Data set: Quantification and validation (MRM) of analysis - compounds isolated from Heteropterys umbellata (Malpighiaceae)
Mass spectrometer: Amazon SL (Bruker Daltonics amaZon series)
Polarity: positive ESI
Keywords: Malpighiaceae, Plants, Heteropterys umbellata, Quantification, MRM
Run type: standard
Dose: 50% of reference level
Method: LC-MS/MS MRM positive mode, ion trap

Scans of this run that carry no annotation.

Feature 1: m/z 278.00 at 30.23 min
276.08	11
278.01	100

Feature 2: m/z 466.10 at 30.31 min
465.06	100
465.35	13
465.87	67
466.20	21

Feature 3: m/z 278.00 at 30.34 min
276.29	13
277.90	100
278.06	22
278.38	40

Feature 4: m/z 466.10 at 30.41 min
465.05	100
465.34	17
465.84	54
466.33	17

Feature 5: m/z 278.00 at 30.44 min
275.81	19
276.31	19
277.98	100
278.22	85

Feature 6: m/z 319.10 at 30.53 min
317.96	1
319.11	100

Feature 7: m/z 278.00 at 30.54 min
275.84	19
276.11	24
276.31	15
278.09	100
278.20	21

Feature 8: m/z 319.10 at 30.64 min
317.96	3
319.13	100

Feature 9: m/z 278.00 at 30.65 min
276.10	24
276.30	12
278.02	100
278.24	7

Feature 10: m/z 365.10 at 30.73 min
363.11	17
365.17	100
365.46	24

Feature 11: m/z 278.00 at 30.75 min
276.06	14
278.00	100
278.23	58

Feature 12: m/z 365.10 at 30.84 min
363.16	15
363.30	6
365.12	100

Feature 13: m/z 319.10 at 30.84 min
317.10	24
317.27	5
319.09	100

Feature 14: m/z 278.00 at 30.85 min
276.05	31
278.18	100

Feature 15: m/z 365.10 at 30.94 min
363.28	12
365.17	100

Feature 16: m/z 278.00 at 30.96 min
276.05	61
276.26	40
278.15	100

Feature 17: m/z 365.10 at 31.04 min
363.26	10
365.19	100

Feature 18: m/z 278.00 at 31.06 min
276.14	100
278.00	46
278.21	5

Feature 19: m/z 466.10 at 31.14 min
465.08	65
465.34	62
466.09	100
466.26	17

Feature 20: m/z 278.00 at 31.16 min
276.12	100
278.01	70
278.13	27

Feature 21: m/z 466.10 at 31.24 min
464.12	11
466.08	100

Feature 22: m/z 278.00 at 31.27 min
276.09	17
277.93	77
278.17	100
278.36	55

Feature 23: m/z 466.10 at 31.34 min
464.12	100

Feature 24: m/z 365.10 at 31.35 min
363.78	21
365.09	100

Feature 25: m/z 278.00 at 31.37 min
276.18	28
276.36	9
278.19	100

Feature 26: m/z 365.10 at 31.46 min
363.72	82
365.17	100

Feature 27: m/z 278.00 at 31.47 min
276.21	64
276.35	7
278.14	100

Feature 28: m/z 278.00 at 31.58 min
276.15	61
276.29	8
278.15	100

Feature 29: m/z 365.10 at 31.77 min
363.18	29
363.41	1
365.16	100

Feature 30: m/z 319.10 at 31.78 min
317.04	66
319.16	100
319.33	21

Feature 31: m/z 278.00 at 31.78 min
276.09	35
278.18	100

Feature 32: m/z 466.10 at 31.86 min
465.28	100
466.01	13
466.30	75

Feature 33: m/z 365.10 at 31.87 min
362.98	8
363.24	6
365.15	100

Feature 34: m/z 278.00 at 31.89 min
275.99	37
278.11	100
278.33	19

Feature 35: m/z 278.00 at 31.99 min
276.06	41
278.01	85
278.34	100

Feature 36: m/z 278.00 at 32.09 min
276.16	77
277.96	74
278.33	100

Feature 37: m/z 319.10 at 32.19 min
316.93	11
319.11	100

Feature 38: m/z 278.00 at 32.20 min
276.19	100
277.87	96
278.28	35

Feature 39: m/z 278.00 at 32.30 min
276.12	66
277.89	100
278.05	15
278.29	16

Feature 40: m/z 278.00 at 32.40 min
276.13	87
277.91	100

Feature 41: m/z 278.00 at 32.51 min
276.14	52
277.86	46
278.16	100

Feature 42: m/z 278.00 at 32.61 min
276.13	10
278.17	100

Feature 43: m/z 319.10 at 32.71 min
317.03	19
317.33	49
319.12	100

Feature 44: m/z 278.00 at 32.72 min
276.04	33
278.01	100
278.22	41

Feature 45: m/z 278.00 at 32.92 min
276.05	71
276.49	53
277.95	100
278.26	53

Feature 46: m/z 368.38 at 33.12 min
209.04	4
236.90	1
254.08	2
281.06	2
291.07	1
293.07	2
307.13	2
322.19	1
349.28	4
368.40	100

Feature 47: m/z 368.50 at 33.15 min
177.04	2
179.01	2
208.95	3
253.04	1
303.30	1
307.17	1
331.10	3
349.15	4
368.44	100
368.84	18

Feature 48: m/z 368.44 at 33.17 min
177.09	2
209.01	4
279.03	1
289.22	1
321.19	3
349.14	4
350.12	2
364.07	2
368.41	100
368.84	14

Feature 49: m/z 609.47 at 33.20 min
181.09	75
255.11	62
327.08	58
329.09	71
371.11	59
387.07	58
427.20	53
535.23	100
536.14	69
590.86	53

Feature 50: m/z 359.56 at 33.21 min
167.20	1
311.31	3
323.14	1
329.26	2
331.26	7
331.63	1
332.24	2
341.22	2
359.30	100
359.70	15

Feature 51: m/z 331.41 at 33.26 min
77.57	4
146.32	2
195.19	6
311.21	8
313.20	4
331.26	100
331.67	11

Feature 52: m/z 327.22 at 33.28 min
174.98	16
179.18	16
196.97	19
231.02	14
242.95	15
263.19	19
291.07	21
309.15	65
309.47	25
327.19	100

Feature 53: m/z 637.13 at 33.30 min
269.06	69
283.14	79
311.20	90
343.04	63
357.05	75
429.34	92
489.07	62
505.07	62
548.33	57
602.32	100

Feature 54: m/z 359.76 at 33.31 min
137.40	11
271.14	17
311.19	17
329.28	15
331.22	84
331.60	11
341.18	23
354.21	11
358.16	33
359.79	100

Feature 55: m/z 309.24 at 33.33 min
91.45	52
91.91	4
105.32	18
123.32	100
123.80	7
183.07	32
251.32	31
254.82	29

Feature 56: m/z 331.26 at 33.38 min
153.32	7
238.95	5
251.19	4
331.39	100

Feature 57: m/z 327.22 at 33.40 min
123.32	11
161.07	12
174.93	57
196.97	13
250.90	81
251.31	10
291.20	18
309.21	36
327.15	100
327.48	23

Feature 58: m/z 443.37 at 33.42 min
224.97	40
253.04	52
255.05	69
283.03	66
295.09	59
311.10	49
327.06	42
369.13	62
387.06	100
425.16	87

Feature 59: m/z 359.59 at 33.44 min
155.07	7
172.07	7
225.19	3
295.95	7
311.32	5
331.22	5
332.07	3
349.82	6
359.28	100
359.70	11

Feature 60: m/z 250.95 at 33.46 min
99.33	27
99.70	4
174.93	100
175.37	11
175.84	3
